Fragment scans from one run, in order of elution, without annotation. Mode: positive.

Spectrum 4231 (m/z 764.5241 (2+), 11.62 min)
# Mass	INTENSITY
60.0809	2
81.0698	2
86.0962	10
95.0855	2
124.9996	4
146.9813	3
184.0731	100
185.0766	10
186.0772	4
623.5017	5

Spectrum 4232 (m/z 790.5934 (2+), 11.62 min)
# Mass	INTENSITY
57.0700	2
81.0699	2
83.0852	3
86.0962	10
95.0854	3
97.1011	2
109.1008	2
124.9996	4
146.9814	6
184.0730	100
185.0768	4
605.5495	12
607.5236	2

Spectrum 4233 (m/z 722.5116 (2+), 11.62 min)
# Mass	INTENSITY
67.0542	28
79.0541	26
81.0697	25
91.0540	23
93.0697	29
95.0854	28
119.0852	18
131.0851	17
184.0730	100
185.0766	16
266.2833	23
359.2569	48
364.2598	26
581.5209	17

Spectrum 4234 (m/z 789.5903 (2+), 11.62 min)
# Mass	INTENSITY
86.0962	11
120.9658	2
124.9997	4
146.9816	8
184.0731	100
185.0766	5
606.5094	3
648.4977	3

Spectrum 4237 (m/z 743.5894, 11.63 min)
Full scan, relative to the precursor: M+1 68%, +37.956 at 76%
# Mass	INTENSITY
57.0699	2
71.0854	2
81.0694	2
86.0962	10
95.0853	3
124.9994	4
184.0731	100
185.0768	5
316.2826	6
602.5118	7

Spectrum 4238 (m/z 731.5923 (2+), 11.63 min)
# Mass	INTENSITY
60.0809	2
67.0542	2
86.0963	7
124.9995	3
184.0731	100
185.0769	4
362.2675	2
370.2814	2
590.5571	5

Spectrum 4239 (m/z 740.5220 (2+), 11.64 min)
# Mass	INTENSITY
57.0700	7
67.0545	3
71.0855	5
81.0699	5
85.1011	4
86.0963	9
91.0540	4
95.0854	6
119.0854	4
124.9996	4
184.0731	100
185.0770	4
313.2732	17
599.5017	13

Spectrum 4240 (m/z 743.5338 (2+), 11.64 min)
# Mass	INTENSITY
57.0700	4
67.0541	2
71.0855	3
81.0698	3
85.1010	2
86.0962	8
91.0540	3
95.0854	4
124.9996	3
146.9816	2
184.0731	100
185.0765	5
316.2832	9
602.5119	8

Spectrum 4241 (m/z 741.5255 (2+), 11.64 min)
# Mass	INTENSITY
57.0701	3
71.0855	2
81.0698	3
86.0963	8
95.0853	4
120.9662	3
124.9996	3
164.0078	4
184.0731	100
185.0768	6
313.2737	5
314.2764	4
600.5021	9

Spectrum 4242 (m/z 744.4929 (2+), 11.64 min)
# Mass	INTENSITY
57.0700	2
67.0543	2
71.0854	2
81.0698	3
86.0963	8
95.0854	3
120.9657	5
124.9994	3
164.0082	5
184.0731	100
185.0767	7
316.2835	5
317.2857	3
603.5095	4

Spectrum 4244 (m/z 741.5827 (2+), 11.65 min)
# Mass	INTENSITY
57.0701	4
67.0542	3
71.0854	3
81.0699	3
86.0963	8
95.0853	4
120.9659	4
124.9992	3
164.0076	3
184.0731	100
185.0769	5
313.2736	7
314.2762	6
600.5036	13

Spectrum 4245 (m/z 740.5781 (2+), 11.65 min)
# Mass	INTENSITY
57.0700	11
67.0542	7
71.0854	10
81.0699	9
83.0853	8
85.1011	6
86.0963	8
91.0540	8
95.0853	15
105.0697	6
119.0852	7
184.0731	100
313.2728	36
599.5015	31

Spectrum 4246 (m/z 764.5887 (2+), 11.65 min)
# Mass	INTENSITY
86.0962	8
124.9997	3
184.0731	100
185.0766	9
186.0776	3
623.4995	3

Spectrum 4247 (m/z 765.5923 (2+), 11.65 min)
# Mass	INTENSITY
86.0962	9
120.9660	2
124.9993	3
146.9813	2
164.0078	2
184.0730	100
185.0768	6
624.4976	4

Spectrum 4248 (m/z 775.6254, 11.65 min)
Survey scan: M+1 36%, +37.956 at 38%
# Mass	INTENSITY
86.0962	9
124.9998	3
184.0730	100
185.0768	5
186.0771	2
634.5366	6

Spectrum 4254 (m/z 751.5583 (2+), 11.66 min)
# Mass	INTENSITY
81.0697	6
86.0963	10
91.0540	8
93.0697	7
95.0856	6
105.0698	6
119.0853	8
133.1010	6
184.0731	100
185.0770	7
203.1792	6
323.3064	5
324.3097	32
610.5389	30

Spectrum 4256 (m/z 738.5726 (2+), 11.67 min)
# Mass	INTENSITY
86.0962	8
120.9658	12
124.9998	3
164.0079	13
184.0731	100
185.0767	5
575.5008	4
597.4859	9

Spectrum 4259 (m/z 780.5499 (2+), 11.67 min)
# Mass	INTENSITY
57.0700	3
67.0543	4
69.0698	3
71.0852	4
81.0698	5
83.0854	5
86.0962	31
95.0854	7
135.1165	3
146.9815	100
184.0730	17
575.5014	17
597.4841	48
721.4802	9

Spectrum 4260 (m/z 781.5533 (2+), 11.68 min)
# Mass	INTENSITY
69.0699	5
71.0728	5
81.0698	6
86.0963	39
95.0853	7
109.1010	5
121.1007	4
124.9997	5
146.9815	100
184.0732	64
576.5067	15
597.4813	7
598.4872	41
722.4814	10

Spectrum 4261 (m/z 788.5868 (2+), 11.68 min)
# Mass	INTENSITY
60.0809	2
86.0962	11
124.9999	3
146.9815	11
184.0731	100
185.0766	6
186.0773	2
605.5123	4

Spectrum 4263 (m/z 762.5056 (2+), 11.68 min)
# Mass	INTENSITY
86.0962	10
124.9995	4
184.0730	100
185.0766	12

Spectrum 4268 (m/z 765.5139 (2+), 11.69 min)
# Mass	INTENSITY
86.0962	7
120.9657	3
124.9996	4
164.0082	3
184.0730	100
185.0766	6
624.4956	4

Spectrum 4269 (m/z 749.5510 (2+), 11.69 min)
# Mass	INTENSITY
86.0962	8
119.0851	2
124.9996	3
184.0732	100
322.3030	6
608.5317	5

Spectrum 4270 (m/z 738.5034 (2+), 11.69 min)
# Mass	INTENSITY
67.0541	2
81.0696	3
86.0963	8
95.0853	3
120.9658	19
124.9995	3
164.0079	18
184.0731	100
185.0764	4
575.5010	8
597.4831	12
695.4567	2

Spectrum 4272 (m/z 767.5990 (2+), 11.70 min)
# Mass	INTENSITY
86.0962	8
124.9996	3
184.0731	100
185.0767	4

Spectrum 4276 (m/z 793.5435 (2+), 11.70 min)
# Mass	INTENSITY
67.0543	4
69.0698	2
81.0697	4
83.0853	2
86.0962	11
91.0540	2
95.0853	4
124.9997	5
146.9815	7
184.0731	100
185.0766	4
608.5539	3
610.5256	4
652.5278	8

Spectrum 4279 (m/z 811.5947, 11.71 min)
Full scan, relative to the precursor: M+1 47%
# Mass	INTENSITY
60.0808	2
86.0963	10
124.9996	4
184.0730	100

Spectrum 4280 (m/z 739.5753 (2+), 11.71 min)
# Mass	INTENSITY
86.0963	11
120.9659	10
124.9994	4
164.0084	9
184.0731	100
185.0766	6
576.5062	4
598.4880	6

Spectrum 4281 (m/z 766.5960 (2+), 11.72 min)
# Mass	INTENSITY
60.0809	2
86.0962	8
124.9998	4
184.0730	100
185.0764	4

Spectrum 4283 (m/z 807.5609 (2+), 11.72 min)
# Mass	INTENSITY
81.0697	7
83.0854	5
86.0963	47
91.0540	3
93.0696	4
95.0853	6
109.1012	4
146.9815	80
184.0731	100
185.0766	7
316.2826	8
602.5152	9
624.4941	69
748.4809	7

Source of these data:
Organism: Homo sapiens
MS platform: Thermo Q Exactive Orbitrap
Genotype: wild type
Material: lung cancer cells
Time: 24 hours
Method: reversed phase C18, positive mode
Strain: A549
Sample: sample source: A549 cell line
Title: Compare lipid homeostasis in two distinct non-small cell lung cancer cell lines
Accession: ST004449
